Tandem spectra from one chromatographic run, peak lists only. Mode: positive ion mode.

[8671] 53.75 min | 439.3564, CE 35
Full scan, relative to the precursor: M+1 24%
191.1566 ... 100; 201.1351 ... 11; 203.1119 ... 38; 217.2326 ... 15; 231.1442 ... 9; 245.2853 ... 10; 247.1629 ... 9; 249.1575 ... 13; 393.4263 ... 31; 421.2913 ... 8

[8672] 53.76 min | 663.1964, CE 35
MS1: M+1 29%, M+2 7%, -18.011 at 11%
277.7505 ... 16; 302.1965 ... 13; 348.2916 ... 22; 387.1539 ... 23; 486.5095 ... 16; 618.5339 ... 20; 619.3419 ... 100; 630.4769 ... 21; 638.8826 ... 32; 644.7742 ... 22

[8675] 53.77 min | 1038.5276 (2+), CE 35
391.0880 ... 50; 553.5953 ... 44; 859.2556 ... 41; 872.1758 ... 59; 884.7415 ... 62; 891.1166 ... 44; 957.5087 ... 65; 963.3156 ... 49; 990.6677 ... 100; 1008.5913 ... 39

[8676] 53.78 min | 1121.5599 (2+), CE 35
360.9617 ... 2; 561.3859 ... 5; 642.1344 ... 3; 665.9325 ... 3; 778.1658 ... 14; 858.3202 ... 4; 878.0229 ... 25; 890.1930 ... 25; 990.1478 ... 100; 1062.9681 ... 5

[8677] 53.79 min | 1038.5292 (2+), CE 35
344.0672 ... 51; 393.3556 ... 20; 429.9623 ... 22; 545.6509 ... 16; 909.2692 ... 55; 956.2435 ... 32; 973.5984 ... 100; 977.7301 ... 37; 979.3107 ... 37; 1020.9673 ... 35

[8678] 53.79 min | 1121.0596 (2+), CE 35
364.2236 ... 9; 665.9396 ... 9; 778.0720 ... 14; 876.6689 ... 6; 878.3069 ... 33; 879.1117 ... 6; 889.9468 ... 20; 970.5417 ... 5; 990.2000 ... 100; 1102.3787 ... 5

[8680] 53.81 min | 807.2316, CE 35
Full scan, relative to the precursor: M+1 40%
271.1013 ... 78; 272.1297 ... 4; 433.1310 ... 9; 475.1907 ... 3; 501.2300 ... 2; 519.1653 ... 100; 520.2231 ... 10; 559.3603 ... 7; 789.3720 ... 3

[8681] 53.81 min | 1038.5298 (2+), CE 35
758.2542 ... 100; 829.8740 ... 49; 868.5784 ... 72; 884.6971 ... 58; 892.5332 ... 41; 953.1958 ... 40; 994.6084 ... 49; 1131.4952 ... 60; 1181.5961 ... 51; 1306.3085 ... 48

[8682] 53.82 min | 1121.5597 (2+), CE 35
651.6654 ... 6; 746.0679 ... 6; 775.8179 ... 6; 778.0834 ... 12; 779.1006 ... 7; 790.4162 ... 11; 878.2181 ... 21; 890.1628 ... 34; 970.0022 ... 8; 990.0739 ... 100

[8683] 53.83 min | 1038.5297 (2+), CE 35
478.4300 ... 65; 622.6895 ... 100; 794.7493 ... 76; 905.1956 ... 71; 915.1688 ... 87; 956.9301 ... 76; 970.4061 ... 55; 978.1210 ... 98; 1002.7726 ... 63; 1075.2737 ... 94

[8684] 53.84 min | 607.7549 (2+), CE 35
271.0553 ... 100; 272.1025 ... 38; 273.2091 ... 48; 475.0255 ... 62; 524.7495 ... 35; 533.6565 ... 41; 563.4158 ... 58; 588.9211 ... 36; 589.5297 ... 72; 590.3024 ... 96

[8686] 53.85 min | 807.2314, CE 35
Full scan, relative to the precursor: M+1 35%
271.0866 ... 84; 433.0640 ... 10; 475.0959 ... 3; 519.1880 ... 100; 520.2690 ... 6; 559.4084 ... 7; 789.3214 ... 3

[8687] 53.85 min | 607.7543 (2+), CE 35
271.1812 ... 100; 272.1029 ... 44; 273.1426 ... 24; 399.1064 ... 39; 475.3867 ... 47; 546.3209 ... 33; 563.3561 ... 99; 589.3755 ... 76; 590.4437 ... 73; 766.0456 ... 31

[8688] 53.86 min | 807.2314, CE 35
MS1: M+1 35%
271.1111 ... 73; 272.0957 ... 4; 433.1302 ... 7; 475.2120 ... 3; 501.1831 ... 2; 519.1931 ... 100; 520.1788 ... 7; 559.2298 ... 6; 721.1993 ... 3; 789.2553 ... 2

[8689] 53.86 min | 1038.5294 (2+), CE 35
480.4497 ... 100; 757.1127 ... 54; 871.9321 ... 55; 877.3260 ... 58; 921.3588 ... 54; 948.9922 ... 62; 995.6320 ... 55; 1021.5007 ... 46; 1266.2991 ... 66; 1303.1021 ... 41

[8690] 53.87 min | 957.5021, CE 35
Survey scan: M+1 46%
593.7415 ... 16; 763.6576 ... 19; 783.6468 ... 21; 795.1234 ... 15; 811.3552 ... 20; 873.8931 ... 18; 880.6243 ... 15; 889.4047 ... 14; 912.9861 ... 52; 941.5295 ... 100

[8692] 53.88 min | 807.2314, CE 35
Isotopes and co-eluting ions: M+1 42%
271.0969 ... 77; 272.1166 ... 4; 433.1346 ... 9; 475.2480 ... 3; 501.2593 ... 2; 519.2059 ... 100; 520.1133 ... 6; 559.2970 ... 6; 721.1916 ... 2; 789.2379 ... 2

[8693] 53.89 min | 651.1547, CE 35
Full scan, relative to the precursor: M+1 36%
271.0959 ... 100; 403.2548 ... 2; 433.2050 ... 7; 475.2408 ... 3; 519.1415 ... 65; 565.1558 ... 5; 633.1794 ... 2

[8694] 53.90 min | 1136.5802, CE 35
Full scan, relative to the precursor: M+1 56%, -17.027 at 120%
504.9956 ... 23; 569.8201 ... 67; 924.5990 ... 100; 942.2068 ... 7; 964.5691 ... 25; 1094.8972 ... 34; 1105.9983 ... 11; 1110.7424 ... 29; 1118.2703 ... 18; 1120.8318 ... 16

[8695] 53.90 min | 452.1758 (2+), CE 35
308.1085 ... 18; 371.7418 ... 15; 378.7917 ... 50; 387.7751 ... 21; 414.7126 ... 10; 435.4356 ... 7; 436.2289 ... 100; 443.1297 ... 5; 564.3324 ... 9; 761.3249 ... 6

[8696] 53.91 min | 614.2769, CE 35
215.1029 ... 17; 257.1450 ... 34; 325.1273 ... 29; 357.1852 ... 32; 435.2369 ... 21; 453.2127 ... 18; 539.3735 ... 22; 564.3095 ... 42; 595.3890 ... 22; 596.3546 ... 100

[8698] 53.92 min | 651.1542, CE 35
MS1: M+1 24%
271.0613 ... 100; 403.2443 ... 2; 433.1179 ... 6; 475.2522 ... 3; 519.2235 ... 61; 565.3339 ... 5

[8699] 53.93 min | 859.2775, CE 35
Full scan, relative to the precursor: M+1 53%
551.2888 ... 77; 600.3889 ... 56; 711.3766 ... 74; 728.2110 ... 27; 729.4350 ... 100; 730.3754 ... 57; 823.2809 ... 28; 835.4571 ... 31; 840.5251 ... 93; 841.4893 ... 96

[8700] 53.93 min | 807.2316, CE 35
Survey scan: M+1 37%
271.1285 ... 73; 272.1230 ... 46; 273.1397 ... 7; 433.0889 ... 6; 434.2102 ... 7; 519.2344 ... 62; 520.2061 ... 100; 521.2023 ... 20; 560.2520 ... 9; 722.2638 ... 4

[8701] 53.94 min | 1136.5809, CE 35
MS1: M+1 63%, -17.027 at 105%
498.3921 ... 61; 715.5917 ... 77; 736.3138 ... 73; 745.6517 ... 41; 975.5135 ... 41; 1046.2324 ... 100; 1108.2961 ... 89

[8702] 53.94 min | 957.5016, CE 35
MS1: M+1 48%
476.2789 ... 21; 624.3035 ... 27; 669.3058 ... 24; 689.4631 ... 18; 797.7004 ... 75; 812.1979 ... 31; 854.6679 ... 20; 890.1993 ... 35; 927.4667 ... 20; 941.4312 ... 100

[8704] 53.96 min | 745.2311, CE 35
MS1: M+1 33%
271.1696 ... 100; 433.1479 ... 22; 565.3511 ... 3; 583.3082 ... 15; 597.2444 ... 3; 726.3489 ... 5; 727.3797 ... 8

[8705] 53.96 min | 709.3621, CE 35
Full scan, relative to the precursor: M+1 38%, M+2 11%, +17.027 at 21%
338.4152 ... 22; 451.2596 ... 27; 562.3307 ... 27; 579.4843 ... 29; 580.4296 ... 100; 634.4498 ... 22; 665.4319 ... 24; 678.6155 ... 29; 690.7690 ... 40; 691.4391 ... 41

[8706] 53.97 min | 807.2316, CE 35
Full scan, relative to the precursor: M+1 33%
271.1096 ... 76; 272.0928 ... 59; 273.1826 ... 11; 433.1132 ... 5; 434.2083 ... 6; 519.1653 ... 57; 520.2118 ... 100; 521.1734 ... 32; 560.3727 ... 10; 790.3564 ... 5

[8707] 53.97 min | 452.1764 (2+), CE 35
308.1765 ... 21; 371.7730 ... 16; 378.7882 ... 63; 387.7761 ... 22; 414.8408 ... 15; 435.2193 ... 5; 436.2605 ... 100; 564.2881 ... 6; 596.2132 ... 12; 761.3038 ... 14

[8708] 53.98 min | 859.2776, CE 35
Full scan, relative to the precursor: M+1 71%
323.2479 ... 14; 357.1916 ... 14; 421.0867 ... 15; 467.1458 ... 13; 499.0184 ... 13; 551.4437 ... 30; 600.3113 ... 14; 711.3558 ... 40; 729.3304 ... 100; 841.1826 ... 77

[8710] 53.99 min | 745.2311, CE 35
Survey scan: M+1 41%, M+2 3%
271.0868 ... 100; 313.1827 ... 2; 433.1073 ... 22; 565.3951 ... 3; 583.3266 ... 15; 726.2780 ... 4; 727.2289 ... 7

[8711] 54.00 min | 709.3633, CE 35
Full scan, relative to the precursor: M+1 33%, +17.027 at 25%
316.9873 ... 12; 433.1567 ... 17; 451.4191 ... 14; 562.5236 ... 14; 580.1238 ... 86; 602.4933 ... 12; 665.2863 ... 21; 666.1722 ... 18; 691.0192 ... 100; 691.6520 ... 22

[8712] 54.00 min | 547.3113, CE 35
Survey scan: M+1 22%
359.3941 ... 7; 365.2471 ... 4; 385.2209 ... 5; 418.3749 ... 7; 471.3743 ... 11; 498.4062 ... 5; 515.3610 ... 24; 516.4225 ... 7; 529.2459 ... 4; 530.4008 ... 100

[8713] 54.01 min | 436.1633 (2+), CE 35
308.0973 ... 90; 362.8304 ... 59; 371.7501 ... 100; 398.8497 ... 35; 414.2185 ... 11; 417.3068 ... 20; 418.3919 ... 16; 427.4644 ... 27; 564.2071 ... 67; 566.3367 ... 13

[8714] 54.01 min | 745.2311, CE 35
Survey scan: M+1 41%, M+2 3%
271.0890 ... 100; 272.1075 ... 31; 313.1149 ... 2; 433.1420 ... 22; 434.2458 ... 13; 566.4213 ... 3; 583.3459 ... 8; 584.3760 ... 9; 727.4042 ... 5; 728.4380 ... 7

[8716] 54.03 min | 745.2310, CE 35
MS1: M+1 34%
271.0500 ... 100; 272.0638 ... 20; 313.1592 ... 3; 433.1306 ... 22; 434.2616 ... 6; 565.1316 ... 3; 583.2312 ... 13; 584.2554 ... 5; 727.2913 ... 6; 728.3315 ... 4

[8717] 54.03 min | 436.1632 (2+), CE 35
260.1035 ... 8; 308.0990 ... 77; 362.7997 ... 57; 371.7288 ... 100; 398.7664 ... 41; 417.2795 ... 19; 418.3169 ... 22; 427.4574 ... 30; 564.2696 ... 59; 566.3270 ... 16

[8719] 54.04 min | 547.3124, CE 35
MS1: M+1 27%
359.3615 ... 10; 364.1968 ... 4; 385.3871 ... 6; 418.4848 ... 5; 471.5045 ... 14; 498.4921 ... 4; 515.3881 ... 28; 516.3918 ... 6; 529.2313 ... 4; 530.4002 ... 100

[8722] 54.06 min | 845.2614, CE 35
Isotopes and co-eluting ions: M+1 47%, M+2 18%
549.2162 ... 13; 595.4340 ... 14; 596.5057 ... 15; 716.1891 ... 14; 798.6514 ... 22; 801.3558 ... 100; 812.6443 ... 19; 813.7667 ... 13; 826.3629 ... 39; 827.2621 ... 17

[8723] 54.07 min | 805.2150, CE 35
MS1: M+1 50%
271.1288 ... 100; 313.2364 ... 3; 433.2475 ... 6; 501.2224 ... 3; 519.1262 ... 98; 557.4323 ... 16; 718.2686 ... 3; 768.3045 ... 5; 786.3480 ... 5; 787.4167 ... 7

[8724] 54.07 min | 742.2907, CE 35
271.1633 ... 9; 584.3908 ... 28; 594.3208 ... 8; 595.3568 ... 61; 596.3693 ... 8; 612.6105 ... 16; 613.2510 ... 17; 667.3908 ... 11; 723.6234 ... 28; 724.4637 ... 100

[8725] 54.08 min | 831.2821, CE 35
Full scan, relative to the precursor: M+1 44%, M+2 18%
529.2568 ... 30; 639.0504 ... 34; 683.2274 ... 56; 684.3073 ... 52; 701.3143 ... 100; 702.3041 ... 39; 787.2599 ... 42; 795.4564 ... 35; 812.2958 ... 73; 813.3932 ... 67

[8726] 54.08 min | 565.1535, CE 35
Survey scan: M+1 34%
271.1133 ... 100; 403.1855 ... 4; 433.2416 ... 44; 435.3114 ... 7; 436.2739 ... 3; 546.3500 ... 4; 547.3953 ... 4; 548.4708 ... 3

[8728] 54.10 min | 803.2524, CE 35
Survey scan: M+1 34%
291.1498 ... 29; 323.2235 ... 40; 491.3478 ... 42; 606.0741 ... 26; 635.0059 ... 31; 673.2065 ... 24; 762.1592 ... 26; 767.3204 ... 60; 784.4799 ... 49; 785.3536 ... 100

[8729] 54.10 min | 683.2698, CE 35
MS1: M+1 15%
323.3253 ... 19; 460.5322 ... 19; 554.2239 ... 21; 567.4608 ... 22; 581.2950 ... 18; 629.7346 ... 16; 639.4854 ... 15; 647.2814 ... 16; 664.2880 ... 28; 665.3701 ... 100

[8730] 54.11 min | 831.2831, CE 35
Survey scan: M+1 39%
503.3153 ... 26; 627.3561 ... 45; 683.4456 ... 51; 701.1920 ... 100; 702.3403 ... 36; 755.1456 ... 32; 787.5000 ... 32; 812.2669 ... 89; 813.1186 ... 76; 814.9909 ... 39

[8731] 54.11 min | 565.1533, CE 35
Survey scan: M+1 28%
271.0936 ... 100; 403.2216 ... 2; 407.2264 ... 3; 433.1938 ... 44; 435.2413 ... 8; 546.3214 ... 2; 547.3658 ... 6; 548.4062 ... 4

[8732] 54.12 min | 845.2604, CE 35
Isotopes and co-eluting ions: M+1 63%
519.2111 ... 23; 697.4972 ... 15; 698.5073 ... 15; 716.2650 ... 16; 797.5405 ... 17; 801.3593 ... 100; 826.6483 ... 35; 827.4063 ... 24; 828.4452 ... 25; 830.6069 ... 14

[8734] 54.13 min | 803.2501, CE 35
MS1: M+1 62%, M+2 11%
270.9899 ... 63; 291.2236 ... 43; 323.2771 ... 100; 490.7334 ... 43; 519.3580 ... 34; 617.2253 ... 38; 635.2028 ... 57; 767.2189 ... 56; 784.7935 ... 72; 785.5228 ... 27

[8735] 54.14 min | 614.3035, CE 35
257.0921 ... 51; 435.3221 ... 30; 453.3640 ... 32; 459.1597 ... 38; 539.3724 ... 39; 564.4357 ... 39; 578.2752 ... 40; 582.2824 ... 55; 595.6147 ... 49; 596.4706 ... 100

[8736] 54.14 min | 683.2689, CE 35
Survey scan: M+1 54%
302.0877 ... 33; 311.3351 ... 26; 455.6758 ... 20; 504.7930 ... 24; 522.4169 ... 27; 567.2126 ... 21; 634.5134 ... 20; 655.1868 ... 19; 664.2267 ... 81; 665.2436 ... 100

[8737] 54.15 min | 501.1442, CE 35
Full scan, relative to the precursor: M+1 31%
253.2306 ... 16; 288.2674 ... 24; 304.3174 ... 11; 339.0457 ... 18; 380.3283 ... 11; 405.0820 ... 10; 410.4396 ... 10; 427.4198 ... 18; 483.1774 ... 100; 492.1102 ... 18

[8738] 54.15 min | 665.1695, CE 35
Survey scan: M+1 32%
242.2622 ... 3; 285.0970 ... 100; 447.1573 ... 5; 489.2826 ... 5; 533.2258 ... 46; 579.2391 ... 9; 647.4997 ... 4

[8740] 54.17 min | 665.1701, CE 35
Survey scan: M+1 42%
242.1085 ... 3; 285.0771 ... 100; 447.1207 ... 6; 489.2374 ... 4; 533.1403 ... 45; 579.2133 ... 8; 647.4024 ... 3

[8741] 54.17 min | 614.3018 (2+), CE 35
441.2662 ... 36; 459.3123 ... 23; 467.4592 ... 21; 564.2101 ... 37; 569.3076 ... 16; 578.4156 ... 25; 582.3641 ... 32; 595.6252 ... 39; 596.4097 ... 100; 599.1773 ... 24

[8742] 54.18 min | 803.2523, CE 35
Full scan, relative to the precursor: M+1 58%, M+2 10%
324.2541 ... 55; 491.0965 ... 19; 534.1215 ... 24; 642.4506 ... 16; 643.2971 ... 16; 657.3466 ... 41; 661.1844 ... 34; 768.4040 ... 29; 785.4544 ... 100; 786.4523 ... 60

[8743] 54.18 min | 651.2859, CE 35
271.0813 ... 100; 433.2172 ... 5; 475.1562 ... 4; 519.1965 ... 66; 565.1214 ... 4

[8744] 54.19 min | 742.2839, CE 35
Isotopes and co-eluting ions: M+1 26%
435.3445 ... 15; 584.2695 ... 10; 594.7392 ... 22; 595.4830 ... 58; 612.4953 ... 7; 613.4396 ... 15; 649.3862 ... 11; 667.5618 ... 8; 723.3313 ... 14; 724.4239 ... 100

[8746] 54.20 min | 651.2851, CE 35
271.0951 ... 100; 433.1386 ... 6; 475.1843 ... 3; 519.2468 ... 62; 565.0872 ... 7

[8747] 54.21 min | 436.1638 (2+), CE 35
308.0981 ... 76; 362.8970 ... 69; 363.7890 ... 80; 371.8866 ... 100; 372.8425 ... 46; 398.9168 ... 36; 418.4058 ... 31; 427.4408 ... 49; 428.2433 ... 38; 564.2390 ... 43

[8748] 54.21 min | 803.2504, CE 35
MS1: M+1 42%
312.9589 ... 27; 323.2840 ... 34; 431.3753 ... 13; 491.0562 ... 19; 625.3267 ... 23; 635.0543 ... 17; 767.2385 ... 17; 768.3712 ... 42; 772.4383 ... 19; 786.1207 ... 100

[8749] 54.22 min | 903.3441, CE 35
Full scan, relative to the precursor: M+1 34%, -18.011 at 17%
467.2809 ... 17; 596.2560 ... 100; 742.3834 ... 17; 756.1804 ... 22; 774.2867 ... 33; 842.2985 ... 17; 859.4898 ... 35; 871.4251 ... 25; 884.4919 ... 30; 885.4842 ... 24

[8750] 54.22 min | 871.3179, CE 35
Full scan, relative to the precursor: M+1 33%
435.3215 ... 41; 546.3046 ... 49; 564.2325 ... 91; 595.3842 ... 23; 724.2193 ... 83; 741.7053 ... 39; 742.4101 ... 100; 796.4008 ... 31; 827.2493 ... 32; 853.3480 ... 54

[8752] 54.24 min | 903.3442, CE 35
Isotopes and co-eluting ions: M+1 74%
467.2230 ... 25; 596.2661 ... 65; 724.3907 ... 27; 755.6441 ... 25; 756.5219 ... 42; 774.2728 ... 65; 841.3132 ... 37; 859.5136 ... 39; 884.4310 ... 36; 885.4763 ... 100

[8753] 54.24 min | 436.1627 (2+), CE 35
308.1434 ... 86; 362.8696 ... 88; 363.7968 ... 82; 371.8529 ... 100; 372.8113 ... 50; 398.8910 ... 33; 418.3296 ... 33; 427.4388 ... 42; 428.2394 ... 43; 564.3367 ... 41

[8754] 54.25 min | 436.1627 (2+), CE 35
308.0646 ... 76; 362.7297 ... 65; 363.5172 ... 38; 371.8384 ... 100; 372.7422 ... 14; 398.9532 ... 36; 418.3272 ... 25; 427.3701 ... 52; 564.2596 ... 36; 565.3282 ... 16

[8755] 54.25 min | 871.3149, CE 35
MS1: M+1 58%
435.3436 ... 42; 546.3412 ... 31; 564.3439 ... 68; 724.3531 ... 72; 741.7890 ... 39; 742.4510 ... 100; 796.3950 ... 38; 809.4409 ... 23; 827.5033 ... 31; 853.4630 ... 54

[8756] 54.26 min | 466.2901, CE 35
166.0257 ... 35; 194.1118 ... 15; 295.2124 ... 19; 302.2360 ... 18; 312.2281 ... 87; 323.2485 ... 52; 421.4619 ... 15; 431.2718 ... 25; 448.3020 ... 100; 449.2932 ... 83

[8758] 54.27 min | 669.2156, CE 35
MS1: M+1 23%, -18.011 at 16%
271.0162 ... 95; 341.1301 ... 15; 433.1929 ... 23; 501.3248 ... 18; 521.3962 ... 48; 539.3726 ... 17; 647.8224 ... 18; 650.5796 ... 100; 651.5064 ... 63; 652.8942 ... 16

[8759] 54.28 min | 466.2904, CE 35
166.0006 ... 26; 208.1565 ... 13; 295.2745 ... 21; 302.3050 ... 15; 312.2196 ... 89; 323.2592 ... 66; 421.4785 ... 13; 431.3165 ... 33; 448.3542 ... 100; 449.3374 ... 94

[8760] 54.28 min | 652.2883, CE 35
271.0808 ... 100; 272.0428 ... 37; 433.2120 ... 4; 475.0957 ... 4; 519.1891 ... 58; 520.3083 ... 36; 565.1281 ... 6; 566.2158 ... 5; 633.2419 ... 3; 634.2114 ... 3

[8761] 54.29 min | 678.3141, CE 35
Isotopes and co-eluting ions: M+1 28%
318.3156 ... 27; 327.2228 ... 11; 367.3699 ... 35; 456.3749 ... 26; 483.4113 ... 15; 496.2698 ... 80; 500.3237 ... 100; 634.6171 ... 16; 660.3792 ... 22; 661.5292 ... 32

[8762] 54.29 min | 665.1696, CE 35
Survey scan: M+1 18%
242.0911 ... 4; 270.1982 ... 3; 285.1132 ... 100; 286.1758 ... 27; 447.2054 ... 4; 533.2115 ... 43; 534.1884 ... 18; 579.1011 ... 8; 580.2642 ... 5; 647.5436 ... 4

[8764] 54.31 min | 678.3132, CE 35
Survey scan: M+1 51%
318.2374 ... 40; 367.3314 ... 33; 412.3479 ... 14; 456.4803 ... 28; 496.3367 ... 99; 500.4835 ... 100; 634.4968 ... 22; 650.4505 ... 17; 660.4719 ... 17; 661.4968 ... 38

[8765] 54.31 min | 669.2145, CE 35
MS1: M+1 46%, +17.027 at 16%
271.1789 ... 93; 323.1803 ... 19; 433.0839 ... 27; 475.3284 ... 21; 525.1011 ... 19; 539.2133 ... 20; 540.2499 ... 32; 594.3030 ... 36; 650.5849 ... 63; 651.3748 ... 100

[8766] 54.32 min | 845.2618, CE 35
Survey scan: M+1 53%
430.4388 ... 17; 466.7151 ... 19; 489.1589 ... 19; 537.2418 ... 27; 567.4976 ... 16; 717.4407 ... 70; 801.7440 ... 29; 814.7820 ... 19; 827.3125 ... 39; 828.5429 ... 100

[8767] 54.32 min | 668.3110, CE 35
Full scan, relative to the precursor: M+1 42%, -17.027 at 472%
287.1148 ... 18; 359.3247 ... 15; 520.2578 ... 32; 534.2806 ... 27; 536.2245 ... 25; 539.2958 ... 24; 592.8832 ... 17; 608.2665 ... 27; 650.3667 ... 100; 651.4102 ... 17

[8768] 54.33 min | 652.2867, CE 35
271.0697 ... 100; 272.1429 ... 26; 403.2872 ... 3; 433.1016 ... 4; 475.1539 ... 3; 519.1592 ... 58; 520.1828 ... 22; 565.2604 ... 5; 566.2799 ... 2

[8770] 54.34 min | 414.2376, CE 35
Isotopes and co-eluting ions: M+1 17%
325.2888 ... 2; 335.4046 ... 2; 350.3074 ... 14; 352.3429 ... 5; 368.3205 ... 5; 396.2847 ... 100

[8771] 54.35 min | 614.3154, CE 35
257.1823 ... 16; 289.2436 ... 21; 467.2929 ... 49; 521.2535 ... 13; 539.5963 ... 12; 564.3683 ... 24; 569.9503 ... 12; 582.4460 ... 16; 595.2372 ... 30; 596.3671 ... 100

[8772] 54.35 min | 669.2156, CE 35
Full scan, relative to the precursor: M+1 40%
404.4695 ... 26; 501.2735 ... 37; 517.3678 ... 25; 537.2298 ... 30; 576.2311 ... 23; 594.2977 ... 55; 625.2538 ... 39; 651.3764 ... 100; 652.3552 ... 94; 661.0037 ... 24

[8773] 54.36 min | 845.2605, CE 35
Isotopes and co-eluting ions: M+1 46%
271.1936 ... 33; 343.0731 ... 31; 698.1803 ... 28; 717.4417 ... 42; 799.5696 ... 34; 802.1742 ... 31; 809.5355 ... 37; 815.1743 ... 59; 827.3742 ... 69; 828.3181 ... 100

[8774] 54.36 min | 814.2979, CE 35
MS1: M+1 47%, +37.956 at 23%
574.2062 ... 6; 592.3086 ... 15; 610.2599 ... 9; 667.3469 ... 57; 685.3144 ... 77; 721.4300 ... 14; 739.3794 ... 17; 778.3973 ... 4; 795.9031 ... 17; 796.5378 ... 100

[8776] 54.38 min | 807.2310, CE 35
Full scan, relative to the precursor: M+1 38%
271.1723 ... 100; 313.1401 ... 4; 433.1595 ... 2; 519.1521 ... 88; 541.2418 ... 3; 559.3093 ... 19; 788.2988 ... 3; 789.4639 ... 5

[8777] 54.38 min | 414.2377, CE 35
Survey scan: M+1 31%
350.2999 ... 13; 352.3769 ... 4; 368.4008 ... 6; 396.2774 ... 100

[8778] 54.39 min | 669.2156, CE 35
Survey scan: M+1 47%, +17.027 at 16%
271.1781 ... 23; 341.1485 ... 21; 422.2614 ... 24; 433.2462 ... 22; 501.3561 ... 21; 590.7165 ... 30; 594.3558 ... 21; 635.4288 ... 30; 651.4307 ... 100; 652.4037 ... 89

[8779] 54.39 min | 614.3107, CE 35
435.3715 ... 16; 467.3588 ... 21; 485.4147 ... 26; 539.0912 ... 27; 553.5613 ... 16; 561.2832 ... 16; 582.1663 ... 60; 583.1897 ... 15; 595.3068 ... 43; 596.4025 ... 100

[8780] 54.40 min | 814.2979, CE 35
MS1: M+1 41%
505.1239 ... 5; 592.2279 ... 7; 610.2763 ... 18; 649.4077 ... 6; 667.4443 ... 51; 684.3970 ... 5; 685.4544 ... 51; 721.3292 ... 10; 739.1854 ... 15; 796.3919 ... 100

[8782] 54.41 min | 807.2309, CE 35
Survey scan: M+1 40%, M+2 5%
271.0997 ... 100; 272.1714 ... 3; 313.1269 ... 4; 367.2592 ... 3; 519.1494 ... 87; 541.3473 ... 4; 559.2692 ... 20; 788.3016 ... 3; 789.3188 ... 4

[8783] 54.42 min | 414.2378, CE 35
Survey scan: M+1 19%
323.3159 ... 2; 350.2993 ... 12; 351.3217 ... 5; 352.3306 ... 5; 368.3234 ... 5; 396.3279 ... 100; 397.2914 ... 32

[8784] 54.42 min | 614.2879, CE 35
467.1475 ... 24; 485.0987 ... 15; 539.5817 ... 18; 549.7194 ... 14; 577.1027 ... 17; 578.4824 ... 22; 582.3754 ... 36; 584.3386 ... 16; 595.3962 ... 92; 596.3607 ... 100

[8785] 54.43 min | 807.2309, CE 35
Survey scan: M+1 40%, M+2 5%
271.0536 ... 100; 272.0962 ... 21; 434.2351 ... 3; 519.1140 ... 91; 520.1683 ... 32; 541.3007 ... 4; 559.2764 ... 19; 560.3038 ... 9; 789.2932 ... 7; 790.4840 ... 6

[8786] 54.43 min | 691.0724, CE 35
271.1615 ... 50; 433.2252 ... 20; 481.2794 ... 15; 515.2382 ... 11; 519.2631 ... 23; 561.3668 ... 11; 615.5853 ... 10; 637.1927 ... 12; 672.5027 ... 100; 673.5333 ... 19

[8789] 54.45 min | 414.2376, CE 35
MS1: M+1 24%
325.3233 ... 2; 350.3527 ... 13; 351.3500 ... 5; 352.3698 ... 5; 368.3097 ... 5; 369.3149 ... 2; 396.3252 ... 100; 397.2901 ... 33

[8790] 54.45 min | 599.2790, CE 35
427.3375 ... 2; 445.2308 ... 100; 451.2803 ... 3; 580.4617 ... 4; 581.3682 ... 34

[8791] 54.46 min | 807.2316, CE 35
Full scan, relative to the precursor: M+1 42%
271.0609 ... 100; 272.1037 ... 27; 475.3563 ... 5; 519.1912 ... 74; 520.1715 ... 50; 559.3901 ... 13; 560.2775 ... 10; 679.3440 ... 5; 789.2750 ... 10; 790.2516 ... 9

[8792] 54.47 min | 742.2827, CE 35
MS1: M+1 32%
546.4581 ... 6; 577.4655 ... 6; 578.4587 ... 5; 595.2494 ... 25; 596.3872 ... 10; 613.3166 ... 6; 706.3049 ... 27; 707.3788 ... 32; 724.3602 ... 100; 725.3694 ... 89

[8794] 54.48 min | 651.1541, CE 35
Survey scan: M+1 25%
271.0608 ... 100; 433.2051 ... 5; 475.2199 ... 3; 519.2050 ... 65; 565.1888 ... 5

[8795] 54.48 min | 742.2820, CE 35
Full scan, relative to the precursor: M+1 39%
417.2958 ... 3; 546.4045 ... 5; 577.3757 ... 5; 578.3273 ... 3; 595.3730 ... 14; 596.4606 ... 6; 706.3602 ... 24; 707.5045 ... 23; 724.3356 ... 100; 725.4230 ... 69

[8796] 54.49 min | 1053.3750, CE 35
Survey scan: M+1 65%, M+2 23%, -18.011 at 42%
320.2633 ... 27; 513.2433 ... 100; 673.4243 ... 26; 693.0342 ... 44; 833.0308 ... 17; 977.8040 ... 25; 1017.2250 ... 58; 1034.1367 ... 24; 1034.9121 ... 35; 1035.6300 ... 28

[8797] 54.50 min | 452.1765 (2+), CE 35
308.2118 ... 41; 371.7329 ... 13; 378.7624 ... 100; 387.7921 ... 35; 414.6893 ... 18; 435.4377 ... 10; 436.2267 ... 51; 443.4365 ... 9; 467.3575 ... 15; 596.3443 ... 13

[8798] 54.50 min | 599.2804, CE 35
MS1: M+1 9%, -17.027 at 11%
427.2371 ... 2; 445.2549 ... 100; 451.2697 ... 3; 469.3962 ... 3; 580.1920 ... 5; 581.3709 ... 43

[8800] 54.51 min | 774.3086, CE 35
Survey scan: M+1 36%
573.3494 ... 5; 591.3032 ... 6; 609.3047 ... 19; 627.3600 ... 13; 645.4348 ... 5; 678.3819 ... 3; 720.3537 ... 5; 738.2848 ... 43; 755.8148 ... 17; 756.4711 ... 100

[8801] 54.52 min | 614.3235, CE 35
453.1866 ... 14; 467.3206 ... 25; 485.0296 ... 18; 539.3798 ... 21; 575.8836 ... 12; 577.5826 ... 17; 582.3995 ... 37; 593.6121 ... 13; 595.4583 ... 89; 596.4466 ... 100

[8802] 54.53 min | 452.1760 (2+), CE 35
308.1381 ... 40; 336.1767 ... 9; 378.7871 ... 100; 387.8665 ... 36; 414.7124 ... 22; 433.3179 ... 9; 436.2544 ... 65; 443.0687 ... 11; 467.2711 ... 11; 596.2111 ... 16

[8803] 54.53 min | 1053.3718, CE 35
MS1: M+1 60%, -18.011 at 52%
513.2173 ... 100; 531.4276 ... 20; 675.3972 ... 27; 924.4730 ... 20; 987.4634 ... 25; 1008.1858 ... 17; 1017.2192 ... 71; 1020.8562 ... 24; 1034.6484 ... 43; 1035.5930 ... 31

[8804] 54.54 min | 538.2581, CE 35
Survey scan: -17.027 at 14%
365.3066 ... 3; 384.3035 ... 10; 422.2649 ... 4; 437.4369 ... 2; 478.2699 ... 3; 502.4782 ... 3; 519.5272 ... 27; 520.2917 ... 100; 528.7650 ... 3; 529.5887 ... 3

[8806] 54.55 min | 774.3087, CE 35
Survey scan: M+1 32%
573.3639 ... 3; 591.2487 ... 6; 609.3906 ... 13; 627.3401 ... 12; 645.4005 ... 5; 681.4007 ... 3; 720.3385 ... 6; 737.8550 ... 9; 738.4770 ... 30; 756.2876 ... 100

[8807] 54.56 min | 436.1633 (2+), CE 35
234.1819 ... 5; 308.0631 ... 20; 362.7612 ... 100; 371.7607 ... 26; 398.7508 ... 16; 417.3420 ... 6; 427.1764 ... 7; 564.3364 ... 9; 566.4009 ... 4; 590.3148 ... 4

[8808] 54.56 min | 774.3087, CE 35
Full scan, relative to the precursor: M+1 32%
301.1014 ... 6; 591.3458 ... 5; 609.3981 ... 15; 610.4831 ... 14; 627.4335 ... 14; 628.3911 ... 11; 738.3065 ... 33; 739.3847 ... 44; 756.3000 ... 72; 757.2734 ... 100

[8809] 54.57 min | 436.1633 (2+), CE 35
308.0500 ... 26; 362.6696 ... 100; 363.3926 ... 52; 371.8496 ... 40; 398.8482 ... 20; 427.4679 ... 11; 564.2475 ... 11; 565.4255 ... 6; 566.3832 ... 5; 595.3126 ... 5

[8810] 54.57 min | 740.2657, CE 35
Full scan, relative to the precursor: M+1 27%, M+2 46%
341.1377 ... 6; 483.1528 ... 6; 575.3535 ... 12; 593.3052 ... 100; 594.4057 ... 21; 611.3477 ... 59; 665.4979 ... 18; 704.2573 ... 18; 721.5799 ... 11; 722.3851 ... 79

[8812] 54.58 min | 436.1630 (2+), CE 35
308.1278 ... 17; 362.7768 ... 100; 371.7205 ... 26; 398.6839 ... 9; 417.2944 ... 6; 418.3642 ... 5; 427.1046 ... 7; 564.2375 ... 9; 566.2704 ... 4; 590.1937 ... 5

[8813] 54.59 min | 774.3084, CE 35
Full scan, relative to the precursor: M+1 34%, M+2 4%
301.2615 ... 6; 609.4095 ... 12; 610.3563 ... 16; 627.2993 ... 12; 628.4036 ... 12; 721.2820 ... 7; 738.2762 ... 34; 739.4371 ... 46; 756.3008 ... 58; 757.3216 ... 100

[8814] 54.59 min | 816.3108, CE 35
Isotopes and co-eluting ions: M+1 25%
651.3167 ... 2; 668.2839 ... 6; 669.4148 ... 18; 686.3337 ... 10; 687.3450 ... 17; 780.4765 ... 5; 797.2636 ... 11; 798.4116 ... 100

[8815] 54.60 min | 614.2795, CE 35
432.9451 ... 15; 467.2947 ... 24; 484.9781 ... 33; 540.7544 ... 13; 561.2303 ... 44; 579.4141 ... 28; 580.2579 ... 19; 582.4805 ... 21; 595.2917 ... 100; 596.3284 ... 88

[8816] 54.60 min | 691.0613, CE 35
271.0932 ... 32; 367.2380 ... 37; 433.0988 ... 19; 481.1765 ... 17; 566.3132 ... 17; 609.3749 ... 19; 646.3243 ... 18; 655.3560 ... 22; 672.3935 ... 100; 673.3624 ... 47

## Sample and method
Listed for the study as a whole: Petroselinum crispum, blank sample
MS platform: LTQ-FT (Thermo Fisher Scientific)
This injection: cultivar: Paramount; organism: Petroselinum crispum; treatment: cultivation shelf grown; tissue: root
Data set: LC-MS analysis of parsley
